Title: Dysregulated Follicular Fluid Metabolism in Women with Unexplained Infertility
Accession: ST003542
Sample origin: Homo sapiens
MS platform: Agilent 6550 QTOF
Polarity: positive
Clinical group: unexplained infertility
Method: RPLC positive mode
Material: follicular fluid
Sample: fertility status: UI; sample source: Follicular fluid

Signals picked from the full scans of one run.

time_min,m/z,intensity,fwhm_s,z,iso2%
0.21,120.086,8.5e2,10,-,-
0.27,133.083,4.6e2,15,-,-
0.27,178.992,4.4e2,9,-,-
0.27,171.979,4.2e2,10,-,-
0.27,186.018,3.9e2,9,-,-
0.27,358.867,3.0e2,10,-,-
0.28,101.032,6.0e2,11,-,-
0.28,161.129,2.9e2,11,-,-
0.28,312.321,2.7e2,9,-,-
0.35,253.012,4.6e2,17,-,-
0.35,190.046,4.5e2,50,-,-
0.35,126.090,4.0e2,40,-,-
0.35,253.142,3.4e2,16,-,-
0.35,383.325,2.9e2,10,-,-
0.36,157.971,4.9e2,18,-,-
0.36,199.045,4.5e2,11,-,-
0.36,314.773,3.5e2,11,-,-
0.36,219.021,3.1e2,10,-,-
0.38,171.055,5.5e2,24,-,-
0.40,131.049,4.8e2,44,-,-
0.40,156.099,4.8e2,17,-,-
0.40,129.069,4.3e2,11,-,-
0.40,243.101,4.0e2,15,-,-
0.40,128.141,3.9e2,16,-,-
0.40,236.068,3.4e2,11,-,-
0.40,277.972,3.3e2,10,-,-
0.41,147.048,1.5e3,26,-,-
0.41,144.996,8.4e2,23,-,-
0.41,201.070,7.5e2,21,-,-
0.41,235.129,5.0e2,37,-,-
0.41,434.852,4.1e2,26,-,-
0.41,208.955,2.9e2,12,-,-
0.43,120.101,5.4e2,15,-,-
0.43,328.953,3.2e2,15,-,-
0.43,375.975,3.0e2,12,-,-
0.47,286.930,4.9e2,23,-,-
0.47,297.238,3.6e2,32,-,-
0.47,194.838,3.4e2,12,-,-
0.47,170.990,2.9e2,11,-,-
0.53,120.088,7.9e2,20,-,-
0.53,122.046,6.9e2,20,-,-
0.53,127.110,5.1e2,23,-,-
0.53,102.053,4.8e2,42,-,-
0.55,172.014,1.4e3,12,-,-
0.55,135.011,5.6e2,31,-,-
0.55,297.995,4.2e2,12,-,-
0.55,237.065,3.7e2,8,-,-
0.55,239.145,2.9e2,18,-,-
0.55,304.904,2.8e2,17,-,-
0.59,146.069,8.8e2,34,-,-
0.59,111.967,5.8e2,26,-,-
0.59,147.981,4.1e2,14,-,-
0.59,156.576,4.0e2,19,-,-
0.59,129.551,3.5e2,11,-,-
0.59,358.870,3.4e2,15,-,-
0.59,237.108,3.3e2,41,-,-
0.61,133.062,5.7e2,30,-,-
0.61,235.071,4.6e2,22,-,-
0.61,203.045,4.2e2,12,-,-
0.61,182.077,3.3e2,16,-,-
0.61,146.024,3.2e2,11,-,-
0.61,438.834,3.1e2,17,-,-
0.61,320.894,2.9e2,21,-,-
0.62,123.114,6.3e2,27,-,-
0.62,191.102,5.4e2,30,-,-
0.62,205.081,5.2e2,13,-,-
0.62,208.952,4.9e2,30,-,-
0.62,131.984,4.2e2,14,-,-
0.62,362.697,3.5e2,18,-,-
0.62,429.367,2.8e2,16,-,-
0.66,163.110,4.4e2,24,-,-
0.66,253.212,4.4e2,44,-,-
0.66,122.095,4.3e2,27,-,-
0.66,149.997,3.9e2,31,-,-
0.66,255.227,3.7e2,21,-,-
0.66,252.107,3.6e2,15,-,-
0.73,120.049,9.6e2,29,-,-
0.73,267.079,7.0e2,20,-,-
0.73,201.096,5.7e2,15,-,-
0.73,420.653,4.3e2,21,-,-
0.73,184.984,4.1e2,10,-,-
0.73,223.091,4.0e2,42,-,-
0.73,198.119,3.7e2,27,-,-
0.73,301.963,3.7e2,18,-,-
0.73,117.953,3.4e2,24,-,-
0.73,422.675,2.9e2,15,-,-
0.76,113.022,8.0e2,27,-,-
0.76,257.263,3.7e2,37,-,-
0.76,428.668,3.4e2,12,-,-
0.78,114.058,9.8e2,35,-,-
0.78,107.083,7.5e2,22,-,-
0.78,148.093,5.4e2,27,-,-
0.78,259.054,5.3e2,21,-,-
0.78,229.065,4.9e2,11,-,-
0.78,259.038,4.7e2,26,-,-
0.78,103.052,4.5e2,44,-,-
0.78,149.942,4.1e2,19,-,-
0.78,221.072,4.0e2,22,-,-
0.78,352.955,3.5e2,12,-,-
0.78,169.119,3.3e2,18,-,-
0.80,195.062,8.1e2,21,-,-
0.80,131.083,5.5e2,26,-,-
0.80,219.095,5.1e2,25,-,-
0.80,275.006,4.7e2,19,-,-
0.80,120.028,4.1e2,17,-,-
0.80,273.090,3.4e2,20,-,-
0.81,225.107,4.2e2,46,-,-
0.81,218.102,3.2e2,27,-,-
0.85,150.088,3.5e2,22,-,-
0.91,134.067,5.7e2,25,-,-
0.91,275.976,4.0e2,19,-,-
0.91,268.101,3.7e2,16,-,-
0.91,249.978,2.9e2,18,-,-
0.92,160.094,5.4e2,21,-,-
0.92,221.150,3.3e2,18,-,-
0.96,178.025,6.8e3,10,-,-
0.96,199.086,1.5e3,13,-,-
1.03,141.981,9.2e3,9,-,-
1.03,155.972,9.0e3,19,-,-
1.03,144.994,8.5e3,9,-,-
1.03,110.539,8.1e3,9,-,-
1.03,142.046,7.1e3,9,-,-
1.03,133.984,5.5e3,9,-,-
1.03,215.055,5.1e3,23,-,-
1.03,243.103,4.9e3,29,-,-
1.03,119.548,4.8e3,9,-,-
1.03,156.977,4.6e3,10,-,-
1.03,156.007,4.4e3,9,-,-
1.03,310.939,3.9e3,9,-,-
1.03,246.073,3.1e3,9,-,-
1.03,259.082,3.0e3,12,-,-
1.03,180.018,3.0e3,9,-,-
1.03,252.897,2.9e3,9,-,-
1.03,231.050,2.8e3,9,-,-
1.03,214.012,2.5e3,13,-,-
1.03,181.080,2.3e3,9,-,-
1.03,170.022,2.2e3,9,-,-
1.03,194.971,2.2e3,9,-,-
1.03,115.959,1.3e3,9,-,-
1.03,119.987,1.1e3,15,-,-
1.03,253.010,6.4e2,40,-,-
1.07,689.202,9.6e3,17,-,-
1.12,162.073,8.5e3,11,-,-
1.12,206.099,7.6e3,17,-,-
1.12,164.927,7.5e3,19,-,-
1.12,266.119,4.9e3,11,-,-
1.12,144.062,3.4e3,29,-,-
1.12,142.946,1.3e3,14,-,-
1.20,181.105,5.0e3,11,-,-
1.20,197.098,2.5e3,20,-,-
1.20,218.107,2.0e3,19,-,-
1.25,221.092,9.5e3,14,-,-
1.25,293.166,7.8e3,11,-,-
1.25,182.078,5.0e3,27,-,-
1.25,147.110,4.2e3,29,-,-
1.25,203.005,2.2e3,22,-,-
1.25,161.125,2.2e3,14,-,-
1.25,229.059,2.1e3,25,-,-
1.25,144.991,2.1e3,18,-,-
1.25,125.068,2.1e3,42,-,-
1.25,165.053,2.0e3,25,-,-
1.25,169.033,1.9e3,22,-,-
1.25,195.076,1.8e3,14,-,-
1.25,350.979,1.8e3,18,-,-
1.25,319.029,1.2e3,14,-,-
1.25,220.114,9.1e2,35,-,-
1.30,282.115,9.1e3,14,-,-
1.30,150.074,7.3e3,18,-,-
1.30,293.021,7.2e3,14,-,-
1.30,137.044,5.2e3,30,-,-
1.30,335.007,4.1e3,14,-,-
1.30,106.084,2.7e3,14,-,-
1.30,197.070,2.2e3,14,-,-
1.30,126.064,1.6e3,14,-,-
1.30,337.003,1.5e3,18,-,-
1.30,398.132,1.3e3,18,-,-
1.30,392.967,1.2e3,14,-,-
1.30,117.000,1.2e3,19,-,-
1.30,295.021,1.1e3,14,-,-
1.30,215.092,9.0e2,18,-,-
1.30,244.113,8.0e2,27,-,-
1.39,286.135,7.5e3,15,-,-
1.39,347.089,7.4e3,23,-,-
1.39,151.059,6.7e3,12,-,-
1.39,310.124,6.2e3,15,-,-
1.39,328.134,4.4e3,12,-,-
1.39,227.077,4.0e3,22,1,-
1.39,139.048,3.3e3,18,-,-
1.39,141.086,2.2e3,20,-,-
1.39,230.134,2.2e3,19,-,-
1.39,246.130,1.8e3,29,-,-
1.39,249.054,1.7e3,173,-,-
1.39,349.083,1.4e3,22,-,-
1.39,148.094,1.3e3,27,-,-
1.39,381.030,1.1e3,27,-,-
1.39,252.105,1.0e3,29,-,-
1.39,154.047,9.6e2,27,-,-
1.44,131.048,9.6e3,11,-,-
1.44,149.057,8.4e3,11,-,-
1.44,129.100,8.3e3,24,-,-
1.44,412.181,7.1e3,11,-,-
1.44,119.069,5.5e3,14,-,-
1.44,210.047,5.0e3,11,-,-
1.44,135.078,4.5e3,24,-,-
1.44,351.201,2.9e3,11,-,-
1.44,291.068,2.8e3,19,-,-
1.44,121.063,2.8e3,30,-,-
1.44,145.029,2.7e3,14,-,-
1.44,132.045,2.7e3,19,-,-
1.44,168.062,2.4e3,24,-,-
1.44,126.126,1.7e3,14,-,-
1.44,154.988,1.6e3,86,-,-
1.44,232.115,1.6e3,23,-,-
1.44,312.124,1.4e3,11,-,-
1.44,189.035,1.3e3,29,-,-
1.44,268.101,1.0e3,33,-,-
1.44,301.081,7.2e2,14,-,-
1.44,286.063,6.4e2,19,-,-
1.50,179.063,8.8e3,204,-,-
1.50,113.080,8.0e3,14,-,-
1.50,162.055,7.2e3,19,-,-
1.50,186.109,7.1e3,14,-,-
1.50,265.114,6.6e3,19,-,-
1.50,158.971,6.2e3,170,-,-
1.50,119.026,5.5e3,177,-,-
1.50,105.032,4.1e3,19,-,-
1.50,209.088,3.7e3,21,-,-
1.50,300.151,3.6e3,14,-,-
1.50,192.120,3.6e3,11,-,-
1.50,192.063,2.7e3,24,-,-
1.50,105.068,2.7e3,28,-,-
1.50,202.043,2.6e3,21,-,-
1.50,189.968,2.3e3,75,-,-
1.50,112.110,2.2e3,23,-,-
1.50,143.152,2.1e3,25,-,-
1.50,100.110,2.0e3,11,-,-
1.50,131.927,1.9e3,74,-,-
1.50,141.099,1.8e3,21,-,-
1.50,163.033,1.8e3,69,-,-
1.50,343.091,1.5e3,19,-,-
1.50,229.151,1.4e3,24,-,-
1.50,210.108,1.3e3,35,-,-
1.50,141.060,1.3e3,24,-,-
1.50,307.111,1.3e3,15,-,-
1.50,217.013,1.1e3,167,-,-
1.50,191.966,9.5e2,28,-,-
1.50,196.094,6.9e2,49,-,-
1.57,177.067,9.9e3,213,-,-
1.57,112.075,7.0e3,29,-,-
1.57,130.977,6.4e3,209,-,-
1.57,113.962,5.8e3,213,-,-
1.57,142.083,4.4e3,21,-,-
1.57,296.131,4.2e3,21,-,-
1.57,178.061,3.7e3,17,-,-
1.57,148.942,3.4e3,49,-,-
1.57,103.037,3.2e3,12,-,-
1.57,180.063,2.9e3,28,-,-
1.57,321.126,2.4e3,17,-,-
1.57,146.115,2.3e3,15,-,-
1.57,156.030,2.2e3,200,-,-
1.57,255.044,2.2e3,197,-,-
1.57,157.046,2.0e3,21,-,-
1.57,333.100,1.9e3,28,-,-
1.57,140.052,1.8e3,29,-,-
1.57,189.989,1.7e3,162,-,-
1.57,172.986,1.3e3,167,-,-
1.57,128.997,1.2e3,44,-,-
1.57,299.099,1.1e3,28,-,-
1.57,189.018,1.0e3,167,-,-
1.57,150.940,9.7e2,88,-,-
1.57,172.953,7.9e2,156,-,-
1.57,230.171,6.8e2,30,-,-
1.57,216.965,6.1e2,115,-,-
1.62,115.053,7.4e3,21,-,-
1.62,292.161,6.0e3,24,-,-
1.62,142.062,5.3e3,29,-,-
1.62,143.072,3.8e3,36,-,-
1.62,231.081,3.4e3,21,-,-
1.62,143.115,2.5e3,28,-,-
1.62,156.099,2.3e3,28,-,-
1.62,155.114,2.3e3,21,-,-
1.62,156.135,2.1e3,21,-,-
1.62,328.170,2.0e3,17,-,-
1.62,180.098,2.0e3,33,-,-
1.62,134.115,1.9e3,17,-,-
1.62,176.124,1.9e3,13,-,-
1.62,168.108,1.6e3,21,-,-
1.62,206.984,1.4e3,37,-,-
1.62,271.112,1.4e3,24,-,-
1.62,214.968,1.1e3,156,-,-
1.62,174.053,1.1e3,115,-,-
1.62,202.177,1.0e3,44,-,-
1.62,211.018,9.7e2,145,-,-
1.62,142.937,8.8e2,35,-,-
1.62,156.976,8.6e2,77,-,-
1.62,178.119,6.6e2,86,-,-
1.70,203.147,1.0e4,16,-,-
1.70,173.126,8.5e3,21,-,-
1.70,235.115,6.1e3,16,-,-
1.70,183.108,5.1e3,13,-,-
1.70,198.998,3.9e3,170,-,-
1.70,258.166,3.3e3,16,-,-
1.70,137.065,2.9e3,30,-,-
1.70,139.052,1.9e3,16,-,-
1.70,155.078,1.9e3,24,-,-
1.70,194.963,1.9e3,38,-,-
1.70,200.124,1.8e3,20,-,-
1.70,278.146,1.7e3,21,-,-
1.70,207.134,1.6e3,22,-,-
1.70,157.093,1.4e3,41,-,-
1.70,126.089,1.2e3,24,-,-
1.70,185.027,1.2e3,30,-,-
1.70,197.123,9.7e2,28,-,-
1.70,306.848,8.6e2,38,-,-
1.70,284.866,7.9e2,30,-,-
1.70,273.010,7.4e2,77,-,-
1.78,208.130,6.8e3,69,1,-
1.78,164.918,4.3e3,49,-,-
1.78,199.104,3.1e3,49,-,-
1.78,253.003,2.6e3,46,-,-
1.78,161.037,1.5e3,164,-,-
1.78,139.072,1.4e3,25,-,-
1.78,113.022,7.8e2,124,-,-
1.78,262.884,5.2e2,23,-,-
1.85,199.997,1.8e3,167,-,-
1.85,114.014,1.3e3,52,-,-
1.85,161.054,9.4e2,62,-,-
1.85,358.869,7.1e2,46,-,-
1.85,216.941,6.3e2,18,-,-
1.91,196.060,1.1e3,22,-,-
1.91,300.830,4.9e2,34,-,-
1.99,159.969,1.2e3,159,-,-
1.99,192.027,6.7e2,51,-,-
1.99,222.876,5.5e2,22,-,-
2.04,184.071,4.0e3,18,-,-
2.04,173.996,1.7e3,162,-,-
2.04,280.088,1.5e3,13,-,-
2.04,256.090,5.0e2,18,-,-
2.04,149.941,4.3e2,21,-,-
2.04,157.967,4.2e2,37,-,-
2.08,336.083,1.8e3,16,-,-
2.08,188.125,1.4e3,29,-,-
2.08,146.025,6.3e2,35,-,-
2.08,124.110,5.4e2,16,-,-
2.08,131.979,4.6e2,20,-,-
2.08,136.928,4.5e2,25,-,-
2.08,284.929,4.3e2,39,-,-
2.15,142.120,3.8e3,29,-,-
2.15,257.040,2.8e3,167,-,-
2.15,254.157,1.3e3,31,-,-
2.15,191.081,1.2e3,156,-,-
2.15,170.114,8.9e2,24,-,-
2.15,226.887,7.4e2,58,-,-
2.15,185.122,7.3e2,25,-,-
2.15,227.074,6.0e2,35,-,-
2.15,126.126,5.1e2,16,-,-
2.15,128.575,5.1e2,15,-,-
2.15,156.009,3.9e2,25,-,-
2.21,197.002,6.4e3,170,-,-
2.21,202.113,3.2e3,30,-,-
2.21,131.066,2.3e3,44,-,-
2.21,190.082,2.2e3,33,-,-
2.21,158.080,2.1e3,51,-,-
2.21,252.140,1.9e3,21,-,-
2.21,114.982,1.8e3,127,-,-
2.21,230.096,1.8e3,45,-,-
2.21,159.147,1.5e3,54,-,-
2.21,129.053,1.1e3,33,-,-
2.21,144.045,1.0e3,21,-,-
2.21,140.032,9.7e2,78,-,-
2.21,143.033,9.5e2,65,-,-
2.21,349.191,8.6e2,20,-,-
2.21,292.164,8.4e2,73,-,-
2.21,259.080,7.2e2,18,-,-
2.21,164.067,5.4e2,27,-,-
2.21,199.974,4.9e2,42,-,-
2.21,246.074,4.7e2,50,-,-
2.21,306.760,4.3e2,17,-,-
2.26,108.066,3.0e3,122,-,-
2.26,127.083,1.9e3,34,-,-
2.26,160.072,1.2e3,51,-,-
2.26,190.929,1.2e3,103,-,-
2.26,127.056,1.1e3,41,-,-
2.26,265.058,8.0e2,85,-,-
2.26,209.125,7.7e2,21,-,-
2.26,268.002,7.3e2,129,-,-
2.26,235.071,6.0e2,80,-,-
2.26,218.100,4.8e2,24,-,-
2.26,238.096,4.6e2,17,-,-
2.26,274.816,4.5e2,25,-,-
2.26,266.119,4.4e2,38,-,-
2.26,128.105,4.1e2,45,-,-
2.33,174.146,6.1e3,27,-,-
2.33,149.068,2.4e3,69,-,-
2.33,157.068,2.2e3,324,-,-
2.33,147.115,1.4e3,24,-,-
2.33,165.097,1.2e3,21,-,-
2.33,251.097,7.9e2,41,-,-
2.33,219.112,7.9e2,54,-,-
2.33,190.046,7.4e2,35,-,-
